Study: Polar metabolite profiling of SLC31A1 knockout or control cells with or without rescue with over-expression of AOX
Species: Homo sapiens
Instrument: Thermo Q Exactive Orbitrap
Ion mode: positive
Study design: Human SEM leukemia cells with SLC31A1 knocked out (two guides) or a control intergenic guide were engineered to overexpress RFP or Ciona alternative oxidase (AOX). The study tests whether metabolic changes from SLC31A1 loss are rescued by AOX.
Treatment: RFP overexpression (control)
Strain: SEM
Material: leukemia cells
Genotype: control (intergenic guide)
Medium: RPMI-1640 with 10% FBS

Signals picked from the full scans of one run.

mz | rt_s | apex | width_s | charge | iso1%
350.985 | 292 | 4.5e4 | 28 | - | -
222.032 | 292 | 2.6e4 | 47 | - | -
90.330 | 292 | 2.5e4 | 33 | - | -
322.294 | 294 | 2.6e4 | 28 | - | -
380.962 | 295 | 6.0e4 | 56 | - | -
184.097 | 295 | 5.8e4 | 85 | - | -
413.785 | 297 | 6.8e4 | 21 | - | -
815.970 | 297 | 2.5e4 | 31 | - | -
293.195 | 297 | 2.4e4 | 10 | - | -
135.102 | 297 | 2.3e4 | 21 | - | -
144.982 | 298 | 3.4e5 | 21 | - | -
414.042 | 299 | 1.3e5 | 65 | - | -
414.227 | 299 | 7.0e4 | 16 | - | -
245.095 | 299 | 5.2e4 | 30 | - | -
200.176 | 299 | 3.0e4 | 16 | - | -
213.196 | 299 | 2.9e4 | 19 | - | -
90.547 | 299 | 2.7e4 | 7 | - | -
288.071 | 299 | 2.7e4 | 39 | - | -
413.775 | 301 | 5.7e4 | 19 | - | -
169.973 | 301 | 5.1e4 | 62 | - | -
121.076 | 301 | 2.4e4 | 10 | - | -
414.099 | 301 | 2.2e4 | 13 | - | -
214.032 | 302 | 4.7e4 | 79 | - | -
254.108 | 302 | 2.3e4 | 24 | - | -
198.087 | 304 | 1.1e5 | 22 | - | -
229.043 | 304 | 3.4e4 | 70 | - | -
140.107 | 307 | 5.4e4 | 44 | - | -
276.079 | 307 | 3.9e4 | 21 | - | -
80.049 | 307 | 2.5e4 | 19 | - | -
337.030 | 308 | 3.2e5 | 83 | - | -
247.092 | 308 | 4.0e4 | 33 | - | -
112.021 | 308 | 3.9e4 | 80 | - | -
335.015 | 308 | 3.8e4 | 22 | - | -
174.112 | 308 | 2.9e4 | 28 | - | -
90.547 | 308 | 2.7e4 | 7 | - | -
167.034 | 308 | 2.3e4 | 19 | - | -
336.023 | 310 | 6.5e4 | 25 | - | -
355.064 | 310 | 5.0e4 | 36 | - | -
414.234 | 310 | 4.6e4 | 13 | - | -
159.076 | 310 | 2.8e4 | 12 | - | -
